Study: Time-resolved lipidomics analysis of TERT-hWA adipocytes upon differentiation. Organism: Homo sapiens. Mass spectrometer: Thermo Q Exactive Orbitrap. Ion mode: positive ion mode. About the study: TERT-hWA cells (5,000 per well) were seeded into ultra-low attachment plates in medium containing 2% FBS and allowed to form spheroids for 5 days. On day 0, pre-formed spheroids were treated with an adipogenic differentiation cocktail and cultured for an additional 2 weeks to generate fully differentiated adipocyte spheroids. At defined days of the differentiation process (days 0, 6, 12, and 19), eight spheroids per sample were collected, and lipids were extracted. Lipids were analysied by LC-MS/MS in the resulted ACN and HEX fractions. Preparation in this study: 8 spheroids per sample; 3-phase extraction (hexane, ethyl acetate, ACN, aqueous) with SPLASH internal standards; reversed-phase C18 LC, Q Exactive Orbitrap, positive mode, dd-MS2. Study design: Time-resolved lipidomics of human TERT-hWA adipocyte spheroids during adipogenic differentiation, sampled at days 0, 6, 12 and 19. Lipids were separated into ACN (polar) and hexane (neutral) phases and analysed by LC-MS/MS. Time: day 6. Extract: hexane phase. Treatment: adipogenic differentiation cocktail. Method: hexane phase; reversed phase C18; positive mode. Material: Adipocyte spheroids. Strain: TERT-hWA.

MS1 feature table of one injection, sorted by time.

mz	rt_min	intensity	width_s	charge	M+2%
280.1757	31.63	4.3e4	24	-	-
534.8636	31.67	1.3e5	313	-	-
285.1314	31.67	1.0e5	496	-	-
585.4497	31.67	5.3e4	53	-	-
520.4377	31.67	4.9e4	24	-	-
311.2201	31.67	4.8e4	80	-	-
427.8472	31.72	9.2e4	722	-	-
253.1420	31.72	7.9e4	622	-	-
701.2557	31.72	5.3e4	61	-	-
434.7810	31.76	6.6e4	72	-	-
773.2757	31.76	5.4e4	53	-	-
291.1941	31.76	5.1e4	19	-	-
297.2793	31.76	4.8e4	56	-	-
293.1364	31.76	4.7e4	45	-	-
421.8889	31.76	4.7e4	27	-	-
386.9192	31.76	4.6e4	29	-	-
269.1364	31.80	1.3e5	609	-	-
277.1783	31.80	7.0e4	606	-	-
368.2647	31.80	5.2e4	45	-	-
295.9426	31.80	4.8e4	24	-	-
507.8602	31.80	4.8e4	77	-	-
344.2281	31.85	1.1e5	1014	-	-
616.8165	31.85	8.8e4	212	-	-
331.2235	31.85	8.6e4	722	-	-
345.8979	31.85	5.1e4	21	-	-
638.6569	31.89	4.7e4	42	-	-
291.1570	31.89	4.5e4	32	-	-
546.8322	31.94	1.8e5	212	-	-
255.2322	31.94	1.7e5	894	-	-
311.1471	31.94	9.3e4	617	-	-
317.3055	31.94	6.5e4	606	-	-
672.7786	31.94	4.7e4	66	-	-
275.2586	31.98	2.2e5	865	-	-
284.9936	31.98	1.3e5	265	-	-
415.2731	31.98	1.2e5	512	-	-
337.2354	31.98	8.4e4	612	-	-
362.7595	31.98	6.2e4	29	-	-
384.3475	31.98	5.6e4	93	-	-
286.9076	32.03	1.1e5	239	-	-
306.9436	32.03	1.0e5	387	-	-
251.1630	32.03	1.0e5	620	-	-
308.9406	32.03	9.3e4	384	-	-
555.4666	32.03	7.0e4	271	-	-
255.1208	32.03	6.4e4	588	-	-
339.1420	32.03	6.0e4	271	-	-
410.9403	32.03	5.1e4	117	-	-
330.1701	32.03	5.1e4	90	-	-
266.1967	32.03	4.5e4	45	-	-
469.3299	32.07	1.4e5	606	1	-
399.2503	32.07	9.4e4	1084	-	-
313.1622	32.07	9.2e4	620	-	-
455.3140	32.07	7.6e4	601	-	-
684.8042	32.07	7.3e4	162	-	-
265.1421	32.07	7.1e4	604	-	-
493.8947	32.07	6.5e4	146	-	-
283.1157	32.07	6.3e4	456	-	-
308.2073	32.07	5.5e4	154	-	-
273.9423	32.07	4.4e4	40	-	-
519.3609	32.07	4.4e4	27	-	-
341.0940	32.07	4.2e4	21	-	-
274.2016	32.11	6.7e4	255	-	-
588.5532	32.11	5.4e4	165	-	-
585.3765	32.11	4.8e4	77	-	-
377.3269	32.16	7.0e4	709	-	-
295.1157	32.16	5.3e4	117	-	-
315.1500	32.16	5.0e4	61	-	-
832.2427	32.16	4.5e4	24	-	-
384.2082	32.20	1.0e5	727	-	-
295.1519	32.20	6.8e4	622	-	-
311.1845	32.20	5.6e4	109	-	-
485.3598	32.20	5.6e4	69	-	-
594.6029	32.20	5.0e4	29	-	-
309.1314	32.20	4.9e4	56	-	-
363.3111	32.20	4.7e4	27	-	-
567.3220	32.25	1.5e5	273	1	-
253.2165	32.25	7.9e4	849	-	-
341.1577	32.25	7.9e4	582	-	-
527.3658	32.25	6.6e4	80	-	-
327.1786	32.25	5.7e4	90	-	-
565.8195	32.25	4.7e4	11	-	-
520.4373	32.25	4.1e4	21	-	-
602.8508	32.29	9.5e4	255	-	-
470.8127	32.29	8.5e4	294	-	-
454.2937	32.29	5.3e4	80	-	-
336.1291	32.34	2.0e5	297	-	-
573.8508	32.34	1.1e5	199	-	-
298.2460	32.34	5.5e4	42	-	-
362.2165	32.34	4.6e4	40	-	-
699.7972	32.34	4.4e4	24	-	-
685.4368	32.38	2.2e5	604	-	-
344.8662	32.38	1.6e5	722	-	-
394.3017	32.38	7.9e4	260	-	-
325.1993	32.38	6.2e4	273	-	-
297.1315	32.38	5.6e4	138	-	-
325.2927	32.38	4.7e4	32	-	-
592.8215	32.38	4.5e4	27	-	-
674.7751	32.38	4.4e4	29	-	-
408.3329	32.38	4.3e4	19	-	-
614.4847	32.42	1.7e5	1191	3	-
425.2155	32.42	1.1e5	614	-	-
